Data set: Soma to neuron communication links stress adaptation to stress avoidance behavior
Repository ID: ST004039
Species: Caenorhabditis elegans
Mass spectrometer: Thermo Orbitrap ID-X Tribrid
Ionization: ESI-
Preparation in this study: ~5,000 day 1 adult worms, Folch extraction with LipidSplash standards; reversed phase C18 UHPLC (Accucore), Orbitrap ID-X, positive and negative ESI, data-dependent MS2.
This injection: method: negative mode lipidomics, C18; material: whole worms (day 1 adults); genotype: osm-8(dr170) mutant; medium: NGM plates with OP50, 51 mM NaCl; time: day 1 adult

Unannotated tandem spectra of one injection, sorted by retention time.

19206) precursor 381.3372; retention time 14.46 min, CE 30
(381.335,999)
(302.442,199)
(297.605,218)
(217.004,454)
(52.369,220)

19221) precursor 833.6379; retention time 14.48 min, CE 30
(785.334,43)
(760.592,88)
(759.596,999)
(295.266,68)
(284.270,59)
(283.262,110)
(282.252,346)
(281.249,477)
(270.254,131)
(269.249,212)
(268.237,100)
(267.234,151)
(168.043,307)

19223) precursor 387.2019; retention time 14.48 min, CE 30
(387.206,585)
(199.839,264)
(141.017,564)
(87.009,291)
(59.014,999)

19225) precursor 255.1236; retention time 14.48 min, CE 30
(211.134,999)

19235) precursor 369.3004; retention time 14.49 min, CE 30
(369.297,999)
(351.292,290)
(247.777,293)
(114.011,282)
(111.082,292)
(59.014,454)

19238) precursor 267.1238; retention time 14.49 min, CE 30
(206.756,854)
(119.069,999)
(114.070,857)
(69.918,889)
(54.915,889)

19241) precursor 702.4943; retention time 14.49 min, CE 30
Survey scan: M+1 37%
(424.931,952)
(190.844,901)
(158.975,999)

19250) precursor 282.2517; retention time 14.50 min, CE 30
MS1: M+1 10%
(282.252,999)
(80.239,83)
(62.811,77)
(60.433,63)
(57.302,76)

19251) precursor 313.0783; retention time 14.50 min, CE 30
(255.200,87)
(116.020,69)
(113.062,81)
(91.022,999)
(81.031,71)
(74.992,82)
(59.014,342)
(51.920,71)

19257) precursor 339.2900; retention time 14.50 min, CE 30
(339.291,999)
(339.250,145)

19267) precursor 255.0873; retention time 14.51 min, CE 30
(171.156,999)

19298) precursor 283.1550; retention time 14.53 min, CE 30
(201.026,999)

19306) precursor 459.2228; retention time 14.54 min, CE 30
(459.229,801)
(390.637,298)
(330.850,310)
(296.536,302)
(248.566,275)
(92.826,385)
(82.271,313)
(59.014,999)

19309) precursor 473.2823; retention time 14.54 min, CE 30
(473.281,999)
(343.007,60)
(333.078,60)
(87.008,99)
(59.014,327)

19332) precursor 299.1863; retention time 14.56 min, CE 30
(299.190,999)
(217.004,787)
(206.809,275)
(87.009,510)
(73.030,380)
(59.014,753)

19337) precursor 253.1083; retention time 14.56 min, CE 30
(209.155,999)
(171.104,167)
(93.007,127)
(79.089,134)

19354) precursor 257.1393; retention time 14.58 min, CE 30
(257.141,999)
(153.091,410)
(137.061,332)
(87.009,622)
(83.050,286)
(73.933,251)
(57.035,400)

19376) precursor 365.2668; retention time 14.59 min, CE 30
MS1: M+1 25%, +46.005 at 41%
(283.264,999)
(216.050,184)
(214.613,160)
(105.234,201)
(60.034,175)

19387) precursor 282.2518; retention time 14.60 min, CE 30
(282.252,999)
(272.801,62)
(180.718,80)
(132.075,82)
(95.769,69)

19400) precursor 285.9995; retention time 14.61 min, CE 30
(115.951,263)
(74.093,269)
(59.014,999)

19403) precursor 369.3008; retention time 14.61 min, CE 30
(369.297,999)
(144.030,300)
(93.120,270)
(72.881,314)
(59.014,460)
(58.924,318)

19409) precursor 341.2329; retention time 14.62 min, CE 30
(341.230,999)
(193.777,428)
(59.014,680)

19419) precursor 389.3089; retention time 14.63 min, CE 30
(162.252,40)
(148.238,40)
(142.517,40)
(116.362,38)
(104.622,46)
(90.637,44)
(87.124,46)
(85.829,45)
(85.426,55)
(59.014,999)

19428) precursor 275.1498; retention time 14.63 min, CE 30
(275.152,999)
(189.050,253)
(177.154,235)
(143.071,597)
(99.045,311)
(95.050,321)
(59.014,715)

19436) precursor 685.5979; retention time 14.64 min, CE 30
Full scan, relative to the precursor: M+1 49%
(267.121,697)
(187.443,735)
(161.560,699)
(159.090,736)
(100.933,999)

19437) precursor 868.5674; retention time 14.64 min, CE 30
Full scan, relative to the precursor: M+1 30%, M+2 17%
(794.637,132)
(787.568,429)
(513.279,115)
(282.251,522)
(281.249,999)
(225.204,129)
(168.043,129)

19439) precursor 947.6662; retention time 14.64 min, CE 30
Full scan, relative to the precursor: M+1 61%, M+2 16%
(791.632,518)
(742.546,200)
(168.043,195)
(141.017,999)

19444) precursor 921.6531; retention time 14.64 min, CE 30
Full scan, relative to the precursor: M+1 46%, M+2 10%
(921.655,999)
(296.745,27)
(154.026,39)
(102.407,45)

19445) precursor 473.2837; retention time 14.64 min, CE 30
(418.899,336)
(244.975,443)
(200.015,302)
(155.058,311)
(126.856,319)
(113.061,322)
(59.014,999)

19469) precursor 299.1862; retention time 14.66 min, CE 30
(299.190,999)
(221.114,323)
(217.004,648)
(87.009,628)
(59.014,684)

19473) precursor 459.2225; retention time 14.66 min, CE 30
(459.228,678)
(236.802,322)
(197.030,370)
(90.009,370)
(59.014,999)
(57.035,400)

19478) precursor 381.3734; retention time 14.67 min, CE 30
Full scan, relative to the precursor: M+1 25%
(381.379,999)
(377.079,38)
(298.844,30)
(285.782,34)
(123.094,31)

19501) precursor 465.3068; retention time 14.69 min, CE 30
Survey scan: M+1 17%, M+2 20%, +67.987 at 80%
(405.283,221)
(400.903,240)
(294.240,182)
(59.014,999)

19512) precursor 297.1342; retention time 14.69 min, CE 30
(177.940,999)

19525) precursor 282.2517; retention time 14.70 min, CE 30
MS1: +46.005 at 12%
(282.252,999)
(57.035,64)

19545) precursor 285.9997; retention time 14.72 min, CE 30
(245.591,180)
(181.444,189)
(103.426,174)
(76.852,179)
(67.378,171)
(59.758,180)
(59.586,166)
(59.014,999)
(58.248,203)
(51.308,174)

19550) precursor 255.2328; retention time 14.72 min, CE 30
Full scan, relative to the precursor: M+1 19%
(255.233,999)
(87.008,7)

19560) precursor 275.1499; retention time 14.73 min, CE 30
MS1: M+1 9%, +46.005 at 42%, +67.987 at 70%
(275.152,999)
(161.794,298)
(143.072,418)
(100.050,294)
(59.014,865)
(57.034,343)

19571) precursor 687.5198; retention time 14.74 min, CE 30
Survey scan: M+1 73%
(542.837,539)
(513.605,476)
(270.747,515)
(267.234,779)
(239.202,999)
(222.161,553)

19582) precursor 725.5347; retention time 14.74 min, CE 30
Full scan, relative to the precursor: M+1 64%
(277.218,999)
(189.422,584)
(138.822,523)
(87.564,534)

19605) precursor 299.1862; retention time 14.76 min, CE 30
(299.190,999)
(141.056,329)
(87.009,560)
(59.014,796)

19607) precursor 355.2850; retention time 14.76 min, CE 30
(355.288,899)
(312.817,364)
(297.242,519)
(87.009,428)
(73.029,436)
(59.014,999)

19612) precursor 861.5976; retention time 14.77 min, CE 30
(787.598,356)
(786.593,130)
(521.348,52)
(311.982,44)
(298.274,48)
(297.271,235)
(296.267,460)
(295.294,28)
(295.264,304)
(284.258,121)
(283.255,444)
(282.252,999)
(281.248,792)
(224.070,38)
(168.044,60)
(141.920,35)
(124.155,32)

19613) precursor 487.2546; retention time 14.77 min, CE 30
(437.332,352)
(185.318,327)
(150.718,324)
(143.502,363)
(103.661,320)
(93.395,309)
(59.014,999)
(53.968,391)

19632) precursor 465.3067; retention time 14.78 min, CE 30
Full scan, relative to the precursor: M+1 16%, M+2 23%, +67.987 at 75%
(405.290,234)
(79.112,179)
(59.014,999)

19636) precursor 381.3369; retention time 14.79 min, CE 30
(332.664,999)
(93.308,918)
(74.373,880)
(56.334,990)

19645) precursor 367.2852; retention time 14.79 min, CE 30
(367.284,999)
(176.134,411)
(133.728,411)
(63.828,431)
(62.877,457)
(59.014,608)

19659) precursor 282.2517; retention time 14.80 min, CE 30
(282.252,999)
(185.734,94)
(108.458,75)
(95.577,81)
(94.373,64)
(80.319,75)
(71.064,71)

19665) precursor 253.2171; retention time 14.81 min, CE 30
(253.218,999)
(209.154,766)

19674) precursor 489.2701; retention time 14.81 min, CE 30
(306.260,428)
(195.912,350)
(87.009,406)
(65.049,371)
(59.014,999)

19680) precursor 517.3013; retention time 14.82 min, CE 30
(150.740,322)
(148.216,338)
(111.929,377)
(100.297,304)
(74.568,329)
(65.733,318)
(59.014,999)

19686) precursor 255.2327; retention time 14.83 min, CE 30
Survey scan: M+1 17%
(255.233,999)
(87.009,7)

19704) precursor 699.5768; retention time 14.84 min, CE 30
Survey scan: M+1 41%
(666.004,898)
(644.555,999)
(250.345,901)
(98.706,969)
(98.144,815)
(80.829,903)

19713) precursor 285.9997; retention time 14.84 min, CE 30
(207.428,195)
(119.572,175)
(80.817,166)
(59.014,999)

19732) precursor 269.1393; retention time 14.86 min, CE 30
(72.993,999)

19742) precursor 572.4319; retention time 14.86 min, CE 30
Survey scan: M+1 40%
(572.433,999)
(402.232,19)
(233.156,39)
(214.059,22)

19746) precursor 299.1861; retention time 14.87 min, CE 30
(217.003,991)
(169.933,355)
(157.997,393)
(87.009,554)
(59.014,999)

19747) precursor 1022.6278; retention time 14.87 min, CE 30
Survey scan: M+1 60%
(876.259,108)
(640.341,124)
(573.091,107)
(443.387,101)
(347.310,89)
(141.017,999)

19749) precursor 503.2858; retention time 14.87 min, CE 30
(482.822,413)
(440.968,410)
(379.341,417)
(217.900,386)
(210.939,376)
(150.136,428)
(148.008,413)
(133.847,391)
(59.014,999)
(57.035,459)

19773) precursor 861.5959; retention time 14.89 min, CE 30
(787.591,464)
(699.163,220)
(297.271,312)
(296.270,449)
(295.264,413)
(283.256,601)
(282.253,999)
(281.249,665)
(200.093,198)
